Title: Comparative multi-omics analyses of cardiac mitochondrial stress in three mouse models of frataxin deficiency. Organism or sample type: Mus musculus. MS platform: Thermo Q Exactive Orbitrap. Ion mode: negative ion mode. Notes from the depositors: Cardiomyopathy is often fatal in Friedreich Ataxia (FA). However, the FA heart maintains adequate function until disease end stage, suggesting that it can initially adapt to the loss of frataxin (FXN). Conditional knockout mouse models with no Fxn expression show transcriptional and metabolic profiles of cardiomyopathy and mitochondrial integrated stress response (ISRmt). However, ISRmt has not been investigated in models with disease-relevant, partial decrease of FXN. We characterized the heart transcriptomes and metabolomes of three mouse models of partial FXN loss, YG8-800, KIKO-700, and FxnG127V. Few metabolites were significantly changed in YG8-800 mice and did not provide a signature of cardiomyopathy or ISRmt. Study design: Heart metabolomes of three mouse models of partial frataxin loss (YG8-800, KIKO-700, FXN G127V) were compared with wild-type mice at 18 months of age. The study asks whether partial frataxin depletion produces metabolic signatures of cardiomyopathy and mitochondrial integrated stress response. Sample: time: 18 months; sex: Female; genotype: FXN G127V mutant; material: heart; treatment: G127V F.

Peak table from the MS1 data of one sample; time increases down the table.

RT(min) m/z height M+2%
10.91 137.940 2.8e4 -
10.93 152.872 1.1e5 -
10.93 94.925 1.1e5 -
10.93 135.895 1.1e5 -
10.93 174.041 9.9e4 -
10.93 201.077 9.2e4 -
10.93 204.015 9.1e4 -
10.93 140.012 7.9e4 -
10.93 158.046 7.2e4 -
10.93 190.035 6.8e4 -
10.93 404.104 6.1e4 -
10.93 272.007 5.9e4 -
10.93 154.993 5.2e4 -
10.93 187.097 5.0e4 -
10.93 273.101 4.9e4 -
10.93 132.946 4.9e4 -
10.93 130.014 4.9e4 -
10.93 231.087 4.1e4 -
10.93 233.103 3.8e4 -
10.93 160.977 3.7e4 -
10.93 100.961 3.4e4 -
10.93 305.064 2.3e4 -
10.95 152.996 1.6e5 -
10.95 192.023 1.5e5 -
10.95 299.103 1.3e5 -
10.95 169.087 1.1e5 -
10.95 237.124 1.0e5 -
10.95 209.066 8.6e4 -
10.95 127.999 6.7e4 -
10.95 238.050 6.2e4 -
10.95 115.999 4.5e4 -
10.95 357.141 4.5e4 -
10.95 196.985 3.8e4 -
10.97 94.990 1.4e5 -
10.97 193.035 1.1e5 -
10.97 132.868 1.0e5 -
10.97 268.050 8.9e4 -
10.97 175.086 8.4e4 -
10.97 216.087 8.0e4 -
10.97 134.865 6.8e4 -
10.97 232.082 6.8e4 -
10.97 116.983 4.2e4 -
10.97 162.077 4.0e4 -
10.97 189.077 4.0e4 -
10.97 233.030 3.9e4 -
10.97 274.977 3.6e4 -
10.97 389.144 3.5e4 -
10.97 218.103 3.2e4 -
10.99 561.111 1.3e5 -
10.99 116.972 7.7e4 -
10.99 72.009 7.7e4 -
10.99 207.014 7.1e4 -
10.99 686.098 6.7e4 -
10.99 125.061 6.0e4 -
10.99 140.072 5.0e4 -
10.99 154.026 4.9e4 -
10.99 353.048 4.9e4 -
10.99 276.975 3.8e4 -
10.99 349.184 3.6e4 -
10.99 302.055 3.4e4 -
10.99 275.088 3.1e4 -
10.99 220.039 3.0e4 -
10.99 118.969 2.8e4 -
11.01 427.979 1.5e5 -
11.01 444.033 1.1e5 -
11.01 472.063 7.8e4 -
11.01 169.050 5.5e4 -
11.01 753.085 4.7e4 -
11.01 234.098 3.7e4 -
11.01 196.061 3.2e4 -
11.01 128.010 3.0e4 -
11.01 172.061 3.0e4 -
11.01 106.040 3.0e4 -
11.01 112.023 2.3e4 -
11.03 688.171 1.5e5 -
11.03 382.033 1.3e5 -
11.03 204.034 9.6e4 -
11.03 272.045 8.5e4 -
11.03 512.103 6.4e4 -
11.03 138.031 6.2e4 -
11.03 384.030 6.0e4 -
11.03 128.040 5.7e4 -
11.03 409.051 5.3e4 -
11.03 232.046 5.1e4 -
11.03 272.944 4.8e4 -
11.03 436.051 4.1e4 -
11.03 159.102 3.4e4 -
11.03 145.087 3.3e4 -
11.03 200.056 3.1e4 -
11.05 542.114 1.6e5 -
11.05 715.100 1.2e5 -
11.05 556.093 8.9e4 -
11.05 129.030 5.4e4 -
11.05 131.091 3.7e4 -
11.05 148.044 2.9e4 -
11.05 89.045 2.4e4 -
11.07 73.793 1.0e5 -
11.07 346.090 7.3e4 -
11.07 157.062 7.0e4 -
11.07 233.155 5.2e4 -
11.07 270.946 4.9e4 -
11.07 73.905 4.4e4 -
11.07 155.035 4.1e4 -
11.07 227.202 3.3e4 -
11.07 401.087 2.6e4 -
11.07 97.029 2.5e4 -
11.09 445.981 1.0e5 -
11.09 77.015 8.4e4 -
11.09 356.103 4.0e4 -
11.09 77.128 3.9e4 -
11.11 86.516 1.5e5 -
11.11 78.958 1.0e5 -
11.11 78.957 6.5e4 -
11.11 185.082 4.6e4 -
11.11 220.032 4.5e4 -
11.11 108.012 2.5e4 -
11.11 345.177 2.3e4 -
11.13 218.035 1.6e5 -
11.13 249.055 5.9e4 -
11.13 146.013 3.3e4 -
11.13 181.091 2.6e4 -
11.13 96.967 2.2e4 -
11.15 132.086 1.5e5 -
11.15 346.225 8.5e4 -
11.15 176.092 5.1e4 -
11.15 345.880 4.3e4 -
11.15 101.036 4.1e4 -
11.15 121.040 3.9e4 -
11.15 429.049 2.0e4 -
11.17 332.045 1.5e5 -
11.17 78.959 5.3e4 -
11.17 345.891 4.8e4 -
11.17 357.154 4.5e4 -
11.19 341.109 1.1e5 -
11.19 876.184 1.1e5 -
11.19 143.108 6.6e4 -
11.19 633.123 5.1e4 -
11.19 122.985 4.1e4 -
11.19 199.170 3.8e4 -
11.19 504.045 3.7e4 -
11.19 155.071 3.0e4 -
11.19 256.091 2.8e4 -
11.19 543.133 2.6e4 -
11.19 114.030 2.6e4 -
11.19 160.025 2.1e4 -
11.21 228.064 1.0e5 -
11.21 377.113 4.5e4 -
11.21 181.025 2.7e4 -
11.21 388.001 2.4e4 -
11.21 192.030 2.4e4 -
11.21 241.217 2.1e4 -
11.21 169.098 1.8e4 -
11.21 115.999 1.7e4 -
11.23 159.066 1.3e5 -
11.23 72.574 5.0e4 -
11.23 297.076 4.1e4 -
11.23 88.012 2.5e4 -
11.23 163.051 1.9e4 -
11.23 72.573 1.9e4 -
11.23 85.004 1.8e4 -
11.25 401.130 6.4e4 -
11.25 112.047 3.4e4 -
11.25 185.118 2.6e4 -
11.25 125.900 2.5e4 -
11.25 205.072 1.8e4 -
11.27 135.050 9.4e4 -
11.27 671.156 8.3e4 -
11.27 836.204 6.3e4 -
11.27 243.098 5.1e4 -
11.27 191.035 2.6e4 -
11.27 143.054 2.3e4 -
11.27 305.937 2.2e4 -
11.27 177.048 2.2e4 -
11.27 157.025 1.7e4 -
11.27 120.035 1.6e4 -
11.29 272.089 8.7e4 -
11.29 489.142 7.4e4 -
11.29 356.059 6.9e4 -
11.29 180.041 2.5e4 -
11.29 205.035 2.5e4 -
11.29 208.061 2.5e4 -
11.29 111.028 2.4e4 -
11.29 187.072 2.3e4 -
11.29 175.051 2.2e4 -
11.29 103.043 2.1e4 -
11.29 162.056 2.1e4 -
11.29 318.076 1.9e4 -
11.31 127.999 4.5e4 -
11.31 76.521 4.3e4 -
11.31 321.087 3.9e4 -
11.31 150.001 3.5e4 -
11.31 288.065 3.4e4 -
11.31 175.061 1.8e4 -
11.31 169.025 1.8e4 -
11.31 201.113 1.6e4 -
11.33 498.103 7.6e4 -
11.33 631.177 6.4e4 -
11.33 338.066 3.9e4 -
11.33 796.225 3.2e4 -
11.33 112.048 3.1e4 -
11.33 982.203 3.0e4 -
11.33 404.042 2.7e4 -
11.33 149.988 2.5e4 -
11.33 195.041 2.5e4 -
11.33 387.078 2.3e4 -
11.35 325.097 1.0e5 -
11.35 306.091 7.8e4 -
11.35 203.056 2.8e4 -
11.35 406.001 2.8e4 -
11.35 116.972 2.6e4 -
11.35 481.100 2.2e4 -
11.35 168.066 2.2e4 -
11.37 635.143 9.7e4 -
11.37 675.120 7.9e4 -
11.37 182.046 3.8e4 -
11.37 404.054 3.2e4 -
11.37 246.098 2.5e4 -
11.37 399.095 2.1e4 -
11.39 431.091 1.6e5 -
11.39 141.019 5.5e4 -
11.39 371.083 4.5e4 -
11.39 367.052 4.3e4 -
11.39 112.987 2.1e4 -
11.41 112.004 1.2e5 -
11.41 307.061 3.4e4 -
11.41 256.236 2.6e4 -
11.41 388.099 2.4e4 -
11.41 76.012 2.3e4 -
11.41 153.067 2.3e4 -
11.41 521.129 2.2e4 -
11.41 112.048 2.2e4 -
11.41 149.035 2.1e4 -
11.41 119.030 2.0e4 -
11.41 326.098 2.0e4 -
11.41 172.025 1.8e4 -
11.41 193.024 1.8e4 -
11.44 173.057 1.5e5 -
11.44 503.112 1.4e5 -
11.44 87.045 1.3e5 -
11.44 475.112 8.0e4 -
11.44 268.086 7.6e4 -
11.44 189.077 5.7e4 -
11.44 593.144 4.6e4 -
11.44 247.093 4.1e4 -
11.44 211.001 3.8e4 -
11.44 171.139 3.6e4 -
11.44 329.112 3.3e4 -
11.44 253.057 3.2e4 -
11.44 491.076 2.8e4 -
11.44 112.988 2.8e4 -
11.44 155.010 2.7e4 -
11.44 163.061 2.4e4 -
11.44 299.025 2.4e4 -
11.44 190.035 2.4e4 -
11.44 191.010 2.0e4 -
11.44 274.104 1.6e4 -
11.44 144.992 1.5e4 -
11.46 146.037 1.6e5 -
11.46 488.162 4.2e4 -
11.46 497.094 3.8e4 -
11.46 338.074 3.5e4 -
11.46 139.999 2.6e4 -
11.46 130.998 2.2e4 -
11.46 122.976 1.8e4 -
11.48 232.082 1.6e5 -
11.48 493.109 1.0e5 -
11.48 146.035 6.0e4 -
11.48 267.065 5.9e4 -
11.48 128.040 5.9e4 -
11.48 413.080 4.7e4 -
11.48 113.061 4.1e4 -
11.48 145.805 3.7e4 -
11.48 125.900 3.6e4 -
11.48 423.030 3.2e4 -
11.48 335.065 2.7e4 -
11.48 343.125 2.5e4 -
11.48 172.098 2.4e4 -
11.48 103.043 2.3e4 -
11.48 168.005 2.3e4 -
11.50 293.099 9.9e4 -
11.50 150.001 3.8e4 -
11.50 129.032 3.0e4 -
11.50 160.040 2.3e4 -
11.50 144.007 2.0e4 -
11.50 138.039 1.6e4 -
11.52 228.049 1.3e5 -
11.52 202.072 9.0e4 -
11.52 244.014 7.4e4 -
11.52 317.057 6.8e4 -
11.52 203.067 6.0e4 -
11.52 139.051 4.8e4 -
11.52 152.002 2.8e4 -
11.52 218.010 2.6e4 -
11.52 138.982 2.6e4 -
11.52 114.002 2.6e4 -
11.52 181.050 1.8e4 -
11.52 108.996 1.7e4 -
11.54 166.018 1.2e5 -
11.54 515.090 9.0e4 -
11.54 308.098 7.3e4 -
11.54 193.035 6.6e4 -
11.54 171.103 6.5e4 -
11.54 244.022 6.2e4 -
11.54 201.981 5.1e4 -
11.54 228.036 4.9e4 -
11.54 128.030 4.4e4 -
11.54 206.049 4.4e4 -
11.54 157.036 3.9e4 -
11.54 266.005 3.7e4 -
11.54 280.103 3.6e4 -
11.54 126.056 3.3e4 -
11.54 343.091 3.0e4 -
11.54 164.994 2.4e4 -
11.54 331.055 2.1e4 -
11.56 168.027 1.7e5 -
11.56 650.214 1.3e5 -
11.56 331.046 1.2e5 -
11.56 245.971 1.1e5 -
11.56 293.042 4.5e4 -
11.56 204.004 4.0e4 -
11.56 455.096 3.7e4 -
11.56 359.045 3.7e4 -
11.56 204.034 3.3e4 -
11.56 337.050 3.3e4 -
11.56 788.089 2.3e4 -
11.56 156.001 1.9e4 -
11.56 204.030 1.7e4 -
11.56 250.145 1.6e4 -
11.56 170.082 1.5e4 -
11.58 302.055 1.0e5 -
11.58 183.971 7.3e4 -
11.58 634.152 7.2e4 -
11.58 416.141 6.7e4 -
11.58 185.057 5.6e4 -
11.58 353.027 5.0e4 -
11.58 704.109 4.4e4 -
11.58 231.023 3.3e4 -
11.58 365.063 2.8e4 -
11.58 672.197 2.6e4 -
11.58 500.081 2.4e4 -
11.58 486.092 2.4e4 -
11.58 220.028 2.2e4 -
11.58 136.991 2.0e4 -
11.60 128.030 6.0e4 -
11.60 109.000 2.8e4 -
11.60 250.039 2.6e4 -
11.60 103.036 2.4e4 -
11.60 128.042 2.2e4 -
11.62 252.055 1.5e5 -
11.62 106.005 9.9e4 -
11.62 766.106 7.1e4 -
11.62 337.077 4.0e4 -
11.62 132.023 3.3e4 -
11.62 557.079 3.0e4 -
11.62 110.001 2.2e4 -
11.62 178.072 2.1e4 -
11.64 122.033 5.8e4 -
11.64 250.031 2.9e4 -
11.64 656.133 2.6e4 -
11.64 202.036 2.3e4 -
11.64 180.041 2.1e4 -
11.64 110.044 1.8e4 -
11.64 129.970 1.6e4 -
11.66 301.065 1.3e5 -
11.66 218.067 9.3e4 -
11.66 150.001 4.0e4 -
11.66 125.900 3.5e4 -
11.66 323.047 3.1e4 -
11.66 523.076 2.9e4 -
11.66 145.041 2.1e4 -
11.66 185.045 2.0e4 -
11.66 193.024 1.8e4 -
11.68 259.057 9.1e4 -
11.68 267.072 6.3e4 -
11.68 131.990 3.4e4 -
11.68 383.551 2.7e4 -
11.68 642.119 2.7e4 -
11.68 428.026 2.4e4 -
11.68 89.002 2.2e4 -
11.68 173.118 2.1e4 -
11.68 767.109 1.9e4 -
11.70 187.061 1.2e5 -
11.70 487.100 1.1e5 -
11.70 661.127 4.8e4 -
11.70 402.125 3.2e4 -
11.70 171.030 2.9e4 -
11.70 269.088 2.6e4 -
11.70 125.061 2.6e4 -
11.70 275.032 2.2e4 -
11.70 201.113 1.5e4 -
11.72 620.137 5.5e4 -
11.72 133.027 5.4e4 -
11.72 213.017 5.1e4 -
11.72 501.075 3.4e4 -
11.72 115.921 2.7e4 -
11.72 168.066 2.0e4 -
11.72 169.025 2.0e4 -
11.72 121.004 1.9e4 -
11.72 262.039 1.6e4 -
11.75 110.008 1.1e5 -
